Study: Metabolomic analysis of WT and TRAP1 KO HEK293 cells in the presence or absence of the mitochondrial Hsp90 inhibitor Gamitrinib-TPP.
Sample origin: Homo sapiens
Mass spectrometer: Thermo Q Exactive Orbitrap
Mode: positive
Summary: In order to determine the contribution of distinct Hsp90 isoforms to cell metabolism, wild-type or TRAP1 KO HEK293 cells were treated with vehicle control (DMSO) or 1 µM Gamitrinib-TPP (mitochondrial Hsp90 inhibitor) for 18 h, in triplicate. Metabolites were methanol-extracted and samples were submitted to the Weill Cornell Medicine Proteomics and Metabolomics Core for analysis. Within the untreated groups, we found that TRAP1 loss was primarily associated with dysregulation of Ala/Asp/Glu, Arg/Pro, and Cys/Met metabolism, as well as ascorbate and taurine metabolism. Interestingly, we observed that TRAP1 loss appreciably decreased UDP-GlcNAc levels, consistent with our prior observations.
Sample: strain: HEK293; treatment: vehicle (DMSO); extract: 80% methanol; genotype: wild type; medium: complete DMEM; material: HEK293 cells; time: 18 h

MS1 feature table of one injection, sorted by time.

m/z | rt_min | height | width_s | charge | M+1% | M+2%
172.075 | 7.05 | 3.7e4 | 15 | - | - | -
91.054 | 7.05 | 3.3e4 | 13 | - | - | -
482.088 | 7.05 | 3.0e4 | 10 | - | - | -
172.097 | 7.05 | 2.9e4 | 16 | - | - | -
151.087 | 7.05 | 2.7e4 | 192 | - | - | -
157.097 | 7.05 | 2.2e4 | 26 | - | - | -
330.037 | 7.05 | 1.9e4 | 11 | - | - | -
644.180 | 7.05 | 1.8e4 | 9 | - | - | -
149.060 | 7.07 | 2.1e5 | 10 | 1 | 10 | -
167.083 | 7.07 | 1.9e5 | 15 | - | - | -
144.081 | 7.07 | 1.2e5 | 15 | - | - | -
250.043 | 7.07 | 8.3e4 | 20 | - | - | -
103.054 | 7.07 | 8.0e4 | 11 | - | - | -
251.077 | 7.07 | 6.7e4 | 14 | - | - | -
584.172 | 7.07 | 6.2e4 | 13 | - | - | -
76.076 | 7.07 | 5.8e4 | 15 | - | - | -
413.155 | 7.07 | 5.5e4 | 13 | 1 | 41 | -
248.076 | 7.07 | 4.4e4 | 18 | - | - | -
237.087 | 7.07 | 3.8e4 | 12 | - | - | -
487.989 | 7.07 | 3.7e4 | 14 | - | - | -
188.068 | 7.07 | 3.7e4 | 8 | - | - | -
77.038 | 7.07 | 3.4e4 | 6 | - | - | -
534.191 | 7.07 | 3.3e4 | 9 | - | - | -
479.114 | 7.07 | 2.7e4 | 13 | - | - | -
174.160 | 7.07 | 2.7e4 | 17 | - | - | -
556.173 | 7.07 | 2.6e4 | 10 | - | - | -
481.093 | 7.07 | 2.6e4 | 13 | - | - | -
455.069 | 7.07 | 2.5e4 | 14 | - | - | -
421.138 | 7.07 | 2.4e4 | 10 | - | - | -
79.054 | 7.07 | 2.4e4 | 9 | - | - | -
230.231 | 7.07 | 2.3e4 | 36 | - | - | -
531.996 | 7.07 | 2.2e4 | 14 | - | - | -
293.056 | 7.07 | 2.1e4 | 13 | - | - | -
313.082 | 7.07 | 2.1e4 | 14 | - | - | -
166.080 | 7.09 | 2.7e5 | 15 | - | - | -
369.112 | 7.09 | 6.3e4 | 13 | 1 | 25 | -
258.170 | 7.09 | 6.1e4 | 113 | - | - | -
268.009 | 7.09 | 4.7e4 | 19 | - | - | -
148.075 | 7.09 | 4.3e4 | 16 | - | - | -
166.102 | 7.09 | 3.7e4 | 10 | - | - | -
245.149 | 7.09 | 3.2e4 | 15 | - | - | -
202.123 | 7.09 | 2.6e4 | 43 | - | - | -
375.116 | 7.09 | 2.2e4 | 6 | - | - | -
136.062 | 7.12 | 2.4e5 | 43 | - | - | -
139.098 | 7.12 | 1.1e5 | 12 | - | - | -
160.097 | 7.12 | 5.0e4 | 21 | - | - | -
243.170 | 7.12 | 3.4e4 | 12 | - | - | -
148.097 | 7.14 | 1.4e5 | 14 | - | - | -
177.991 | 7.14 | 3.1e4 | 12 | - | - | -
423.135 | 7.14 | 3.1e4 | 7 | - | - | -
125.082 | 7.14 | 2.1e4 | 28 | - | - | -
166.081 | 7.16 | 2.5e5 | 6 | - | - | -
148.043 | 7.16 | 2.0e5 | 12 | - | - | -
132.066 | 7.16 | 1.3e5 | 16 | - | - | -
134.027 | 7.16 | 9.6e4 | 14 | - | - | -
191.048 | 7.16 | 7.5e4 | 14 | - | - | -
382.159 | 7.16 | 5.0e4 | 9 | - | - | -
379.171 | 7.16 | 4.3e4 | 9 | - | - | -
484.229 | 7.16 | 3.9e4 | 9 | - | - | -
401.153 | 7.16 | 3.4e4 | 7 | - | - | -
528.193 | 7.16 | 3.1e4 | 9 | - | - | -
506.211 | 7.16 | 2.9e4 | 6 | - | - | -
544.170 | 7.16 | 2.1e4 | 5 | - | - | -
143.118 | 7.16 | 2.0e4 | 47 | - | - | -
363.127 | 7.18 | 1.1e5 | 11 | 1 | 23 | -
250.051 | 7.18 | 4.8e4 | 25 | - | - | -
174.112 | 7.18 | 4.2e4 | 31 | - | - | -
194.085 | 7.18 | 4.0e4 | 19 | - | - | -
335.127 | 7.18 | 3.6e4 | 7 | - | - | -
360.176 | 7.18 | 3.2e4 | 7 | - | - | -
370.154 | 7.18 | 3.1e4 | 17 | - | - | -
153.066 | 7.18 | 2.3e4 | 20 | - | - | -
147.113 | 7.18 | 2.0e4 | 26 | - | - | -
98.071 | 7.18 | 1.8e4 | 6 | - | - | -
103.087 | 7.20 | 1.2e5 | 203 | - | - | -
152.071 | 7.20 | 6.4e4 | 39 | - | - | -
357.109 | 7.20 | 5.5e4 | 10 | - | - | -
175.119 | 7.20 | 5.5e4 | 25 | - | - | -
472.226 | 7.20 | 5.4e4 | 7 | - | - | -
157.134 | 7.20 | 5.0e4 | 17 | - | - | -
156.077 | 7.20 | 4.8e4 | 21 | - | - | -
376.154 | 7.20 | 4.0e4 | 9 | - | - | -
96.056 | 7.20 | 3.7e4 | 57 | - | - | -
117.066 | 7.20 | 2.6e4 | 64 | - | - | -
398.136 | 7.20 | 2.6e4 | 6 | - | - | -
127.050 | 7.20 | 2.0e4 | 16 | - | - | -
450.245 | 7.22 | 5.3e4 | 7 | - | - | -
494.209 | 7.22 | 4.9e4 | 9 | - | - | -
190.107 | 7.22 | 4.8e4 | 25 | - | - | -
164.071 | 7.22 | 4.4e4 | 17 | - | - | -
144.066 | 7.22 | 3.4e4 | 53 | - | - | -
169.097 | 7.22 | 3.1e4 | 25 | - | - | -
187.058 | 7.22 | 2.6e4 | 27 | - | - | -
125.096 | 7.22 | 2.3e4 | 9 | - | - | -
510.186 | 7.22 | 2.1e4 | 6 | - | - | -
132.094 | 7.24 | 1.9e5 | 12 | - | - | -
204.135 | 7.24 | 1.6e5 | 15 | - | - | -
106.086 | 7.24 | 1.0e5 | 19 | - | - | -
204.138 | 7.24 | 7.8e4 | 15 | - | - | -
129.102 | 7.24 | 6.2e4 | 23 | - | - | -
79.990 | 7.24 | 6.0e4 | 30 | - | - | -
85.028 | 7.24 | 5.0e4 | 7 | - | - | -
162.076 | 7.24 | 4.3e4 | 14 | - | - | -
137.065 | 7.24 | 2.1e4 | 44 | - | - | -
177.069 | 7.26 | 7.4e4 | 15 | - | - | -
454.004 | 7.26 | 3.4e4 | 9 | - | - | -
432.238 | 7.26 | 3.1e4 | 11 | - | - | -
252.102 | 7.26 | 2.7e4 | 9 | - | - | -
461.227 | 7.26 | 2.7e4 | 7 | - | - | -
610.183 | 7.26 | 2.4e4 | 5 | - | - | -
136.021 | 7.26 | 2.4e4 | 33 | - | - | -
364.152 | 7.28 | 9.8e4 | 11 | - | - | -
326.192 | 7.28 | 7.8e4 | 12 | - | - | -
438.242 | 7.28 | 7.3e4 | 11 | 1 | 46 | -
257.116 | 7.28 | 6.0e4 | 18 | - | - | -
367.169 | 7.28 | 5.3e4 | 12 | - | - | -
476.202 | 7.28 | 3.3e4 | 9 | - | - | -
75.031 | 7.28 | 3.1e4 | 13 | - | - | -
329.142 | 7.30 | 1.7e5 | 11 | 1 | 8 | -
342.170 | 7.30 | 1.4e5 | 11 | - | - | -
345.187 | 7.30 | 1.2e5 | 11 | 1 | 26 | -
416.260 | 7.30 | 9.6e4 | 11 | 1 | 44 | -
217.092 | 7.30 | 9.5e4 | 13 | - | - | -
207.081 | 7.30 | 6.1e4 | 79 | - | - | -
214.091 | 7.30 | 6.0e4 | 27 | - | - | -
215.139 | 7.30 | 5.5e4 | 34 | - | - | -
405.128 | 7.30 | 5.1e4 | 15 | - | - | -
361.164 | 7.30 | 3.6e4 | 10 | - | - | -
134.060 | 7.30 | 3.2e4 | 7 | - | - | -
293.128 | 7.30 | 2.8e4 | 12 | - | - | -
258.074 | 7.32 | 2.6e5 | 9 | - | - | -
205.121 | 7.32 | 1.3e5 | 14 | - | - | -
118.081 | 7.32 | 9.0e4 | 9 | - | - | -
256.121 | 7.32 | 7.1e4 | 15 | - | - | -
460.224 | 7.32 | 6.7e4 | 10 | - | - | -
542.227 | 7.32 | 3.8e4 | 7 | - | - | -
471.154 | 7.32 | 3.6e4 | 7 | - | - | -
164.067 | 7.32 | 3.5e4 | 67 | - | - | -
187.180 | 7.32 | 2.8e4 | 31 | - | - | -
274.113 | 7.32 | 2.8e4 | 7 | - | - | -
383.146 | 7.32 | 2.7e4 | 5 | - | - | -
472.030 | 7.32 | 2.4e4 | 10 | - | - | -
202.108 | 7.34 | 1.9e5 | 12 | 1 | 4 | 38
269.088 | 7.34 | 1.8e5 | 16 | 1 | 15 | -
332.096 | 7.34 | 9.6e4 | 10 | - | - | -
368.055 | 7.34 | 9.6e4 | 14 | - | - | -
348.174 | 7.34 | 7.8e4 | 15 | - | - | -
85.028 | 7.34 | 7.4e4 | 11 | - | - | -
132.118 | 7.34 | 5.6e4 | 15 | - | - | -
346.073 | 7.34 | 4.9e4 | 12 | - | - | -
417.158 | 7.34 | 4.8e4 | 11 | - | - | -
389.160 | 7.34 | 3.1e4 | 7 | - | - | -
209.103 | 7.34 | 2.8e4 | 10 | - | - | -
529.091 | 7.34 | 2.5e4 | 9 | - | - | -
133.099 | 7.36 | 2.3e5 | 7 | - | - | -
373.182 | 7.36 | 9.9e4 | 12 | 1 | 14 | 12
322.040 | 7.36 | 3.9e4 | 11 | - | - | -
180.102 | 7.36 | 3.7e4 | 9 | - | - | -
167.031 | 7.36 | 3.7e4 | 16 | - | - | -
145.050 | 7.36 | 3.0e4 | 17 | - | - | -
167.055 | 7.36 | 3.0e4 | 53 | - | - | -
313.052 | 7.36 | 2.7e4 | 11 | - | - | -
216.161 | 7.36 | 2.7e4 | 39 | - | - | -
309.042 | 7.36 | 2.3e4 | 9 | - | - | -
251.068 | 7.36 | 2.3e4 | 7 | - | - | -
118.082 | 7.38 | 1.6e5 | 15 | - | - | -
235.165 | 7.38 | 1.4e5 | 12 | 1 | 12 | -
118.090 | 7.38 | 1.3e5 | 16 | - | - | -
184.097 | 7.38 | 8.3e4 | 14 | - | - | -
395.164 | 7.38 | 8.2e4 | 12 | 1 | 27 | -
118.092 | 7.38 | 6.5e4 | 20 | - | - | -
411.142 | 7.38 | 4.8e4 | 10 | - | - | -
321.202 | 7.38 | 4.0e4 | 11 | - | - | -
303.191 | 7.38 | 2.8e4 | 9 | - | - | -
119.083 | 7.40 | 8.0e4 | 16 | - | - | -
299.091 | 7.40 | 6.3e4 | 14 | - | - | -
346.085 | 7.40 | 3.9e4 | 15 | - | - | -
157.122 | 7.40 | 1.9e4 | 9 | - | - | -
324.091 | 7.42 | 6.0e4 | 12 | - | - | -
283.114 | 7.42 | 5.5e4 | 10 | - | - | -
483.193 | 7.42 | 4.5e4 | 10 | - | - | -
349.059 | 7.42 | 2.8e4 | 14 | - | - | -
367.059 | 7.42 | 2.3e4 | 10 | - | - | -
327.077 | 7.42 | 2.1e4 | 10 | - | - | -
257.148 | 7.42 | 2.1e4 | 7 | - | - | -
220.971 | 7.42 | 1.9e4 | 10 | - | - | -
164.143 | 7.42 | 1.8e4 | 11 | - | - | -
209.092 | 7.44 | 8.4e4 | 15 | - | - | -
280.056 | 7.44 | 6.8e4 | 14 | - | - | -
329.006 | 7.44 | 5.1e4 | 15 | - | - | -
304.074 | 7.44 | 4.7e4 | 11 | - | - | -
340.068 | 7.44 | 4.2e4 | 11 | - | - | -
226.048 | 7.44 | 2.9e4 | 51 | - | - | -
141.066 | 7.44 | 2.6e4 | 14 | - | - | -
177.134 | 7.44 | 2.4e4 | 12 | - | - | -
166.048 | 7.44 | 2.2e4 | 24 | - | - | -
146.118 | 7.44 | 1.9e4 | 15 | - | - | -
208.025 | 7.47 | 3.0e4 | 10 | - | - | -
249.001 | 7.47 | 2.2e4 | 7 | - | - | -
171.138 | 7.47 | 2.0e4 | 24 | - | - | -
192.102 | 7.49 | 5.7e4 | 15 | - | - | -
310.128 | 7.49 | 3.2e4 | 14 | - | - | -
118.095 | 7.49 | 2.9e4 | 9 | - | - | -
152.082 | 7.49 | 2.5e4 | 76 | - | - | -
207.028 | 7.49 | 2.1e4 | 24 | - | - | -
210.956 | 7.49 | 2.0e4 | 11 | - | - | -
305.124 | 7.51 | 1.1e5 | 19 | 1 | 16 | -
155.081 | 7.51 | 2.9e4 | 156 | - | - | -
155.054 | 7.53 | 9.4e4 | 19 | - | - | -
400.080 | 7.53 | 3.5e4 | 29 | - | - | -
137.065 | 7.53 | 2.4e4 | 66 | - | - | -
89.071 | 7.55 | 4.4e4 | 161 | - | - | -
135.067 | 7.55 | 2.7e4 | 58 | - | - | -
75.055 | 7.55 | 2.6e4 | 73 | - | - | -
151.062 | 7.55 | 1.8e4 | 13 | - | - | -
138.066 | 7.57 | 9.3e4 | 16 | - | - | -
176.029 | 7.57 | 8.9e4 | 13 | - | - | -
180.077 | 7.57 | 6.5e4 | 11 | - | - | -
301.151 | 7.59 | 1.4e5 | 14 | 1 | 13 | -
132.110 | 7.59 | 1.3e5 | 14 | - | - | -
192.040 | 7.59 | 9.9e4 | 18 | - | - | -
278.103 | 7.59 | 4.8e4 | 37 | - | - | -
132.115 | 7.59 | 4.5e4 | 16 | - | - | -
132.084 | 7.59 | 3.8e4 | 6 | - | - | -
164.057 | 7.59 | 3.1e4 | 10 | - | - | -
220.069 | 7.59 | 2.7e4 | 10 | - | - | -
345.116 | 7.59 | 1.9e4 | 11 | - | - | -
122.547 | 7.59 | 1.8e4 | 24 | - | - | -
74.096 | 7.61 | 2.0e5 | 135 | - | - | -
438.242 | 7.61 | 1.2e5 | 10 | 1 | 27 | -
211.996 | 7.61 | 5.5e4 | 12 | - | - | -
250.051 | 7.61 | 4.4e4 | 15 | - | - | -
174.132 | 7.61 | 3.7e4 | 12 | - | - | -
205.056 | 7.61 | 3.6e4 | 20 | - | - | -
186.039 | 7.61 | 3.6e4 | 11 | - | - | -
471.154 | 7.61 | 3.4e4 | 18 | - | - | -
383.146 | 7.61 | 3.4e4 | 14 | - | - | -
542.227 | 7.61 | 3.2e4 | 11 | - | - | -
390.153 | 7.61 | 3.2e4 | 16 | - | - | -
118.123 | 7.61 | 2.7e4 | 63 | - | - | -
190.015 | 7.61 | 2.4e4 | 7 | - | - | -
529.092 | 7.61 | 2.3e4 | 13 | - | - | -
454.005 | 7.61 | 2.3e4 | 14 | - | - | -
276.067 | 7.61 | 2.1e4 | 19 | - | - | -
349.177 | 7.61 | 2.1e4 | 14 | - | - | -
230.231 | 7.61 | 1.9e4 | 32 | - | - | -
271.003 | 7.61 | 1.9e4 | 10 | - | - | -
258.068 | 7.63 | 1.5e5 | 39 | 1 | 6 | -
271.096 | 7.63 | 1.3e5 | 16 | - | - | -
416.260 | 7.63 | 1.1e5 | 11 | 1 | 38 | -
188.128 | 7.63 | 5.7e4 | 18 | - | - | -
432.238 | 7.63 | 3.0e4 | 10 | - | - | -
82.065 | 7.63 | 2.4e4 | 22 | - | - | -
252.102 | 7.63 | 2.4e4 | 11 | - | - | -
87.093 | 7.63 | 2.3e4 | 6 | - | - | -
140.082 | 7.63 | 2.1e4 | 69 | - | - | -
79.029 | 7.65 | 1.8e5 | 184 | - | - | -
329.142 | 7.65 | 1.7e5 | 27 | 1 | 19 | -
342.170 | 7.65 | 1.4e5 | 12 | 1 | 15 | -
345.187 | 7.65 | 1.2e5 | 11 | 1 | 23 | 15
364.152 | 7.65 | 1.1e5 | 14 | 1 | 20 | -
460.224 | 7.65 | 8.5e4 | 12 | 1 | 42 | -
326.192 | 7.65 | 6.6e4 | 14 | - | - | -
405.128 | 7.65 | 6.4e4 | 16 | - | - | -
152.070 | 7.65 | 5.0e4 | 20 | - | - | -
476.202 | 7.65 | 4.4e4 | 10 | - | - | -
139.018 | 7.65 | 4.2e4 | 102 | - | - | -
187.058 | 7.65 | 3.5e4 | 16 | - | - | -
166.107 | 7.65 | 3.4e4 | 74 | - | - | -
411.144 | 7.65 | 3.3e4 | 11 | - | - | -
232.032 | 7.65 | 3.0e4 | 20 | - | - | -
100.051 | 7.65 | 2.6e4 | 36 | - | - | -
369.135 | 7.65 | 1.9e4 | 9 | - | - | -
236.021 | 7.65 | 1.9e4 | 13 | - | - | -
293.078 | 7.67 | 1.5e5 | 37 | 1 | 12 | -
216.058 | 7.67 | 1.3e5 | 39 | - | - | -
389.150 | 7.67 | 1.1e5 | 15 | - | - | -
348.174 | 7.67 | 9.5e4 | 14 | - | - | -
367.169 | 7.67 | 6.1e4 | 15 | - | - | -
334.054 | 7.67 | 6.0e4 | 35 | - | - | -
261.043 | 7.67 | 6.0e4 | 16 | - | - | -
234.024 | 7.67 | 4.8e4 | 21 | - | - | -
361.164 | 7.67 | 4.0e4 | 11 | - | - | -
298.061 | 7.67 | 3.8e4 | 15 | - | - | -
219.134 | 7.67 | 3.7e4 | 11 | - | - | -
475.986 | 7.67 | 3.1e4 | 10 | - | - | -
296.095 | 7.67 | 2.8e4 | 19 | - | - | -
200.997 | 7.67 | 2.3e4 | 31 | - | - | -
293.128 | 7.67 | 2.0e4 | 11 | - | - | -
304.899 | 7.67 | 1.9e4 | 33 | - | - | -
366.917 | 7.67 | 1.8e4 | 34 | - | - | -
300.202 | 7.67 | 1.8e4 | 19 | - | - | -
174.124 | 7.69 | 8.3e4 | 14 | - | - | -
168.063 | 7.69 | 7.9e4 | 14 | - | - | -
279.099 | 7.69 | 4.2e4 | 23 | - | - | -
175.119 | 7.69 | 4.1e4 | 15 | - | - | -
132.142 | 7.69 | 4.1e4 | 9 | - | - | -
282.030 | 7.69 | 3.9e4 | 18 | - | - | -
502.410 | 7.69 | 2.3e4 | 7 | - | - | -
132.070 | 7.69 | 2.1e4 | 12 | - | - | -
207.124 | 7.69 | 2.0e4 | 57 | - | - | -
407.224 | 7.69 | 2.0e4 | 10 | - | - | -
487.130 | 7.69 | 1.8e4 | 13 | - | - | -
274.043 | 7.69 | 1.8e4 | 18 | - | - | -
146.081 | 7.72 | 1.2e5 | 14 | - | - | -
84.081 | 7.72 | 1.1e5 | 175 | - | - | -
132.112 | 7.72 | 7.2e4 | 18 | - | - | -
231.143 | 7.72 | 2.4e4 | 83 | - | - | -
226.180 | 7.72 | 1.9e4 | 16 | - | - | -
251.068 | 7.72 | 1.8e4 | 18 | - | - | -
236.074 | 7.74 | 8.5e4 | 39 | - | - | -
174.076 | 7.74 | 3.8e4 | 12 | - | - | -
416.057 | 7.74 | 2.5e4 | 9 | - | - | -
228.232 | 7.74 | 2.2e4 | 49 | - | - | -
196.058 | 7.76 | 4.3e4 | 11 | - | - | -
226.988 | 7.76 | 2.4e4 | 21 | - | - | -
278.903 | 7.76 | 2.0e4 | 45 | - | - | -
138.055 | 7.78 | 1.3e5 | 23 | - | - | -
318.077 | 7.78 | 1.1e5 | 38 | 1 | 19 | 17
214.064 | 7.78 | 7.6e4 | 15 | - | - | -
156.065 | 7.78 | 3.8e4 | 14 | - | - | -
366.095 | 7.78 | 2.0e4 | 12 | - | - | -
132.098 | 7.80 | 9.6e4 | 9 | - | - | -
140.969 | 7.80 | 2.4e4 | 10 | - | - | -
160.901 | 7.80 | 2.1e4 | 45 | - | - | -
160.108 | 7.82 | 8.9e4 | 16 | - | - | -
184.920 | 7.82 | 2.4e4 | 16 | - | - | -
125.082 | 7.82 | 1.8e4 | 143 | - | - | -
329.007 | 7.84 | 7.0e4 | 16 | 1 | 23 | -
302.974 | 7.84 | 2.1e4 | 12 | - | - | -
247.004 | 7.87 | 2.4e5 | 13 | 1 | 12 | 12
262.982 | 7.87 | 1.1e5 | 16 | - | - | -
372.103 | 7.87 | 9.7e4 | 14 | 1 | 19 | -
344.984 | 7.87 | 2.6e4 | 16 | - | - | -
234.918 | 7.87 | 2.3e4 | 16 | - | - | -
286.996 | 7.87 | 2.2e4 | 13 | - | - | -
168.946 | 7.89 | 7.8e4 | 19 | - | - | -
321.914 | 7.89 | 2.2e4 | 48 | - | - | -
331.064 | 7.91 | 4.7e4 | 15 | - | - | -
287.087 | 7.91 | 4.5e4 | 18 | - | - | -
303.065 | 7.91 | 3.3e4 | 17 | - | - | -
179.994 | 7.91 | 3.2e4 | 21 | - | - | -
391.072 | 7.91 | 2.5e4 | 13 | - | - | -
304.008 | 7.91 | 2.5e4 | 12 | - | - | -
288.030 | 7.91 | 1.9e4 | 15 | - | - | -
309.069 | 7.93 | 3.7e4 | 21 | - | - | -
334.038 | 7.93 | 2.0e4 | 12 | - | - | -
208.082 | 7.95 | 1.9e4 | 37 | - | - | -
186.113 | 7.97 | 1.2e5 | 18 | - | - | -
265.035 | 7.97 | 4.5e4 | 17 | - | - | -
350.097 | 7.97 | 2.7e4 | 17 | - | - | -
414.077 | 7.97 | 2.6e4 | 11 | - | - | -
134.118 | 7.97 | 2.6e4 | 28 | - | - | -
480.103 | 7.97 | 2.1e4 | 8 | - | - | -
537.166 | 7.97 | 2.0e4 | 64 | - | - | -
150.078 | 7.97 | 1.9e4 | 19 | - | - | -
194.102 | 7.97 | 1.9e4 | 10 | - | - | -
126.022 | 7.97 | 1.8e4 | 68 | - | - | -
146.060 | 8.00 | 1.2e5 | 14 | - | - | -
244.093 | 8.00 | 7.0e4 | 18 | - | - | -
289.053 | 8.00 | 5.8e4 | 18 | - | - | -
132.081 | 8.00 | 5.7e4 | 14 | - | - | -
336.033 | 8.00 | 5.1e4 | 18 | - | - | -
222.112 | 8.00 | 5.0e4 | 15 | - | - | -
170.060 | 8.00 | 3.9e4 | 14 | - | - | -
130.065 | 8.00 | 3.8e4 | 15 | - | - | -
218.092 | 8.00 | 3.6e4 | 13 | - | - | -
174.112 | 8.00 | 3.3e4 | 36 | - | - | -
206.095 | 8.00 | 2.8e4 | 15 | - | - | -
266.075 | 8.00 | 2.7e4 | 17 | - | - | -
273.075 | 8.00 | 2.6e4 | 17 | - | - | -
227.079 | 8.00 | 2.3e4 | 10 | - | - | -
392.095 | 8.00 | 2.0e4 | 10 | - | - | -
325.047 | 8.00 | 1.9e4 | 15 | - | - | -
170.118 | 8.02 | 1.1e5 | 17 | 1 | 13 | -
150.052 | 8.02 | 1.0e5 | 9 | - | - | -
276.144 | 8.02 | 8.7e4 | 27 | - | - | -
206.040 | 8.02 | 6.1e4 | 15 | - | - | -
144.081 | 8.02 | 5.8e4 | 17 | - | - | -
221.092 | 8.02 | 5.0e4 | 13 | - | - | -
150.050 | 8.02 | 4.0e4 | 17 | - | - | -
352.011 | 8.02 | 3.9e4 | 19 | - | - | -
194.085 | 8.02 | 3.8e4 | 23 | - | - | -
150.047 | 8.02 | 3.1e4 | 8 | - | - | -
112.051 | 8.02 | 3.0e4 | 29 | - | - | -
327.008 | 8.02 | 2.2e4 | 38 | - | - | -
154.061 | 8.02 | 1.9e4 | 65 | - | - | -
338.118 | 8.04 | 9.6e4 | 18 | - | - | -
420.094 | 8.04 | 4.4e4 | 13 | - | - | -
209.996 | 8.04 | 4.0e4 | 15 | - | - | -
359.038 | 8.04 | 3.2e4 | 13 | - | - | -
205.088 | 8.04 | 2.8e4 | 15 | - | - | -
176.030 | 8.04 | 2.7e4 | 19 | - | - | -
299.986 | 8.04 | 2.1e4 | 18 | - | - | -
243.053 | 8.04 | 2.0e4 | 9 | - | - | -
118.065 | 8.04 | 1.9e4 | 10 | - | - | -
254.031 | 8.06 | 1.9e5 | 17 | 1 | 17 | 16
232.049 | 8.06 | 1.6e5 | 17 | 1 | 12 | 17
276.025 | 8.06 | 8.6e4 | 18 | - | - | -
234.015 | 8.06 | 7.7e4 | 15 | - | - | -
